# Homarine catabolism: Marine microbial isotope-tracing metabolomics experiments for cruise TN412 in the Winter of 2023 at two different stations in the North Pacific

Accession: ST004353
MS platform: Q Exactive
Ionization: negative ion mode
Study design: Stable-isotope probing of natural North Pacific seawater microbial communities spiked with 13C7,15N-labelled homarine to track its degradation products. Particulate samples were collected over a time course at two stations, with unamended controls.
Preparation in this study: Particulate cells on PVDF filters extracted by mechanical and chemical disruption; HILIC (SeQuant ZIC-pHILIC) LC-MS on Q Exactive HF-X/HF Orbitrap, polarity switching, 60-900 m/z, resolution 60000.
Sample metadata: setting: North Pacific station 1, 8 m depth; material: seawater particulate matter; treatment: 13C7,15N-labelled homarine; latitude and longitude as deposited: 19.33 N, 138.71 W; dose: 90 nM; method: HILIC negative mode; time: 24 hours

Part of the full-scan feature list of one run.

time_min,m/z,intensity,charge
12.09,146.058,5.3e4,-
12.10,124.058,2.5e4,-
12.13,131.045,4.0e4,-
12.13,175.061,3.9e4,-
12.15,136.051,8.2e4,-
12.15,86.024,5.1e4,-
12.15,95.024,4.7e4,-
12.15,133.051,4.5e4,-
12.15,157.011,4.4e4,-
12.15,212.132,4.0e4,-
12.15,165.040,3.7e4,-
12.15,219.051,2.8e4,-
12.17,363.091,9.3e4,-
12.17,156.954,5.0e4,-
12.20,98.024,7.7e4,-
12.20,74.024,3.8e4,-
12.20,151.039,3.6e4,-
12.21,132.056,1.3e5,-
12.21,121.051,7.0e4,-
12.21,149.067,4.7e4,-
12.21,99.044,3.5e4,-
12.21,211.278,3.1e4,-
12.21,115.920,2.3e4,-
12.23,173.045,9.0e4,-
12.23,385.073,4.8e4,-
12.24,83.024,2.7e5,-
12.24,109.040,2.7e5,-
12.24,107.035,2.6e5,-
12.24,65.013,1.5e5,-
12.24,91.029,1.4e5,-
12.24,92.024,1.3e5,-
12.24,148.051,7.9e4,-
12.24,120.056,6.8e4,-
12.24,105.045,5.9e4,-
12.24,134.035,4.7e4,-
12.24,123.055,4.1e4,-
12.24,72.992,4.0e4,-
12.24,111.019,3.6e4,-
12.24,114.019,3.3e4,-
12.26,167.057,4.7e4,-
12.28,61.027,8.5e4,-
12.28,148.112,6.0e4,-
12.28,124.059,2.4e4,-
12.29,339.905,4.2e4,-
12.29,168.049,4.0e4,-
12.29,96.984,3.8e4,-
12.31,61.002,9.7e4,-
12.31,140.965,3.8e4,-
12.31,212.016,3.6e4,-
12.31,268.925,3.5e4,-
12.31,143.070,2.7e4,-
12.32,61.005,4.4e4,-
12.32,235.953,4.0e4,-
12.32,112.984,3.4e4,-
12.32,118.926,2.7e4,-
12.34,234.932,5.8e4,-
12.34,394.851,4.8e4,-
12.34,322.886,3.4e4,-
12.34,212.876,3.3e4,-
12.34,124.013,2.2e4,-
12.35,228.932,2.5e5,-
12.35,188.939,2.3e5,-
12.35,156.942,1.9e5,-
12.35,312.012,4.5e4,-
12.35,155.946,3.5e4,-
12.37,346.056,4.9e4,-
12.37,150.937,3.3e4,-
12.37,239.140,2.6e4,-
12.39,244.906,6.1e4,-
12.39,184.937,2.5e4,-
12.40,294.904,1.2e5,-
12.40,337.906,7.5e4,-
12.40,195.906,3.4e4,-
12.42,328.879,6.9e4,-
12.43,109.040,2.2e5,-
12.43,83.024,2.0e5,-
12.43,107.035,1.6e5,-
12.43,246.930,3.5e4,-
12.45,204.913,6.8e4,-
12.45,212.018,5.0e4,-
12.45,283.629,3.9e4,-
12.47,222.915,1.6e5,-
12.47,334.897,6.5e4,-
12.47,310.878,4.8e4,-
12.48,144.975,5.4e4,-
12.48,206.046,5.0e4,-
12.50,104.034,1.9e5,-
12.50,146.965,6.5e4,-
12.50,180.958,6.3e4,-
12.50,339.904,3.6e4,-
12.51,166.957,1.1e5,-
12.51,262.908,8.0e4,-
12.51,272.019,5.5e4,-
12.53,61.001,2.1e5,-
12.53,74.023,4.3e4,-
12.54,122.967,2.3e5,-
12.54,138.940,4.3e4,-
12.56,109.040,2.8e5,-
12.56,107.035,2.6e5,-
12.56,83.024,2.4e5,-
12.56,132.056,2.0e5,-
12.56,91.029,1.5e5,-
12.56,65.013,1.3e5,-
12.56,145.050,9.7e4,-
12.56,61.017,7.8e4,-
12.56,171.067,6.2e4,-
12.56,86.024,4.5e4,-
12.56,188.056,4.3e4,-
12.56,118.926,3.3e4,-
12.57,61.027,7.6e4,-
12.57,129.055,5.2e4,-
12.59,214.048,5.3e4,-
12.59,174.889,5.2e4,-
12.59,115.920,2.9e4,-
12.59,168.049,2.8e4,-
12.61,146.024,4.5e4,-
12.61,135.970,3.8e4,-
12.62,273.992,7.4e4,-
12.65,167.057,3.8e4,-
12.65,226.935,3.3e4,-
12.65,293.177,2.7e4,-
12.68,149.049,8.1e4,-
12.68,214.034,4.2e4,-
12.68,71.013,4.1e4,-
12.68,172.034,3.5e4,-
12.68,112.984,3.1e4,-
12.70,134.048,1.1e5,-
12.70,131.044,3.6e4,-
12.70,171.037,3.4e4,-
12.70,365.059,3.3e4,-
12.71,106.068,1.0e5,-
12.71,103.052,1.0e5,-
12.71,133.051,8.5e4,-
12.71,320.098,4.4e4,-
12.73,149.055,1.9e5,-
12.73,83.024,1.7e5,-
12.73,109.040,1.1e5,-
12.73,149.049,1.1e5,-
12.73,169.024,1.1e5,-
12.73,337.063,8.8e4,-
12.73,184.001,2.8e4,-
12.73,171.031,2.8e4,-
12.74,150.052,2.1e5,-
12.74,151.056,1.8e5,-
12.74,174.041,1.4e5,-
12.74,129.031,9.7e4,-
12.74,321.095,7.7e4,-
12.74,106.062,5.0e4,-
12.74,213.037,4.0e4,-
12.74,105.065,3.8e4,-
12.76,150.058,1.6e5,-
12.76,107.065,1.3e5,-
12.76,315.081,1.2e5,-
12.76,173.044,1.1e5,-
12.76,343.077,5.7e4,-
12.76,316.078,5.4e4,-
12.76,173.038,4.1e4,-
12.76,209.017,2.9e4,-
12.78,208.020,1.5e5,-
12.78,359.045,6.0e4,-
12.79,194.996,6.7e4,-
12.79,202.003,5.1e4,-
12.79,124.056,2.5e4,-
12.81,181.014,9.5e4,-
12.82,131.082,4.6e4,-
12.82,313.985,4.2e4,-
12.82,137.023,3.5e4,-
12.82,211.278,3.2e4,-
12.84,61.001,1.8e5,-
12.84,71.013,4.3e4,-
12.84,114.935,4.1e4,-
12.85,83.024,1.9e5,-
12.85,107.035,1.7e5,-
12.85,145.051,6.0e4,-
12.85,82.029,5.2e4,-
12.85,81.045,5.0e4,-
12.85,123.055,4.8e4,-
12.85,82.040,3.9e4,-
12.85,74.024,3.9e4,-
12.87,317.055,2.4e5,-
12.87,131.034,1.7e5,-
12.87,109.040,1.5e5,-
12.87,92.024,6.4e4,-
12.87,68.013,5.7e4,-
12.87,235.121,5.2e4,-
12.87,130.040,5.0e4,-
12.87,173.957,2.5e4,-
12.88,154.947,9.5e4,-
12.88,144.975,4.8e4,-
12.88,226.935,3.2e4,-
12.90,283.629,4.2e4,-
12.90,339.037,4.0e4,-
12.90,88.003,2.4e4,-
12.93,161.045,1.1e5,-
12.93,61.027,7.0e4,-
12.93,160.061,3.5e4,-
12.93,134.972,3.2e4,-
12.95,135.970,3.5e4,-
12.96,137.040,5.1e4,-
12.96,157.011,3.9e4,-
